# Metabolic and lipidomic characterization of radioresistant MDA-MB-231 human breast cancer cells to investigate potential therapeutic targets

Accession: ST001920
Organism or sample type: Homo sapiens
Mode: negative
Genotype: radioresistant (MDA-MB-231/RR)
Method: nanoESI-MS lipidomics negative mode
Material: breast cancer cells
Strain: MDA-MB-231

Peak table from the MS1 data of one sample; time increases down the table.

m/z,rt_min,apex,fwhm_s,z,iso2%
761.6,0.53,5.5e3,6,-,-
888.7,0.53,3.8e3,2,-,-
535.4,0.53,7.1e3,2,-,-
748.5,0.53,5.7e3,5,1,-
642.2,0.53,3.5e3,1,-,-
633.9,0.53,3.2e3,11,-,-
693.5,0.53,3.2e3,4,-,-
575.4,0.53,3.0e3,1,-,-
1042.7,0.53,3.0e3,10,-,-
1086.3,0.53,3.0e3,4,-,-
578.0,0.53,7.0e3,6,1,-
789.4,0.53,7.0e3,9,-,-
613.0,0.53,5.6e3,10,-,-
632.3,0.53,4.8e3,13,-,-
511.1,0.53,4.3e3,10,-,-
550.0,0.53,4.2e3,3,-,-
834.4,0.53,4.1e3,4,-,-
835.0,0.53,3.3e3,6,-,-
789.9,0.53,4.2e3,4,-,-
1064.8,0.53,4.0e3,19,-,-
775.6,0.53,4.0e3,6,-,-
569.3,0.53,4.0e3,3,-,-
804.4,0.53,3.0e3,6,-,-
596.5,0.54,5.8e3,1,-,-
887.7,0.54,5.7e3,5,-,-
580.1,0.54,5.3e3,6,-,-
630.1,0.54,4.5e3,6,-,-
633.1,0.54,4.2e3,12,-,-
589.0,0.54,4.1e3,3,-,-
774.5,0.54,3.7e3,6,-,-
1061.7,0.54,3.6e3,5,-,-
642.5,0.54,3.2e3,4,-,-
625.3,0.54,3.1e3,1,-,-
1067.3,0.54,4.4e3,3,-,-
835.6,0.54,3.8e3,7,-,-
642.2,0.54,3.6e3,3,-,-
540.2,0.54,3.3e3,7,-,-
764.5,0.54,3.1e3,5,-,-
630.9,0.54,4.8e3,10,-,-
560.5,0.54,4.5e3,2,-,-
622.1,0.54,3.6e3,7,-,-
1037.4,0.54,3.5e3,3,-,-
552.0,0.54,3.4e3,3,-,-
533.2,0.54,3.2e3,8,-,-
637.3,0.54,3.2e3,5,-,-
886.7,0.54,6.6e3,5,-,-
560.1,0.54,5.3e3,9,-,-
591.1,0.54,4.0e3,12,-,-
1037.9,0.54,3.1e3,4,-,-
808.5,0.54,6.4e3,7,-,-
586.4,0.54,6.1e3,1,-,-
576.2,0.54,5.1e3,6,-,-
550.1,0.54,4.8e3,4,-,-
579.0,0.54,3.9e3,8,-,-
536.6,0.55,6.6e3,1,-,-
590.4,0.55,5.3e3,2,-,-
1066.4,0.55,4.3e3,12,-,-
718.3,0.55,4.2e3,2,-,-
1041.6,0.55,3.4e3,6,-,-
792.4,0.55,3.4e3,3,-,-
816.4,0.55,3.0e3,7,-,-
558.9,0.55,6.8e3,2,-,-
614.0,0.55,5.9e3,5,-,-
580.1,0.55,5.6e3,5,-,-
810.5,0.55,5.1e3,4,-,-
750.6,0.55,4.3e3,7,-,-
617.7,0.55,3.8e3,4,-,-
587.2,0.55,8.2e3,6,-,-
759.6,0.55,7.7e3,6,-,-
557.1,0.55,4.9e3,3,-,-
819.4,0.55,4.5e3,6,-,-
719.6,0.55,4.3e3,5,-,-
641.1,0.55,3.0e3,6,-,-
593.5,0.55,5.7e3,3,-,-
566.7,0.55,5.2e3,2,-,-
784.5,0.55,4.8e3,12,-,-
818.1,0.55,4.1e3,3,1,-
618.3,0.55,3.8e3,5,-,-
834.3,0.55,3.7e3,6,-,-
1078.6,0.55,3.6e3,2,-,-
639.9,0.55,3.5e3,4,-,-
1012.8,0.55,3.2e3,6,-,-
1090.4,0.55,3.1e3,9,-,-
807.4,0.55,7.9e3,7,-,-
886.6,0.55,7.6e3,4,-,-
608.1,0.55,7.3e3,6,-,-
761.1,0.55,6.5e3,3,-,-
1068.2,0.55,4.4e3,10,-,-
766.5,0.55,3.7e3,8,-,-
759.0,0.55,3.5e3,1,-,-
722.6,0.55,3.1e3,6,-,-
568.2,0.56,7.5e3,5,-,-
535.9,0.56,6.6e3,4,-,-
613.1,0.56,5.3e3,10,-,-
806.5,0.56,4.4e3,7,-,-
556.6,0.56,4.3e3,8,-,-
1060.3,0.56,3.1e3,7,-,-
590.5,0.56,3.1e3,1,-,-
616.0,0.56,7.6e3,3,1,-
607.4,0.56,6.4e3,7,-,-
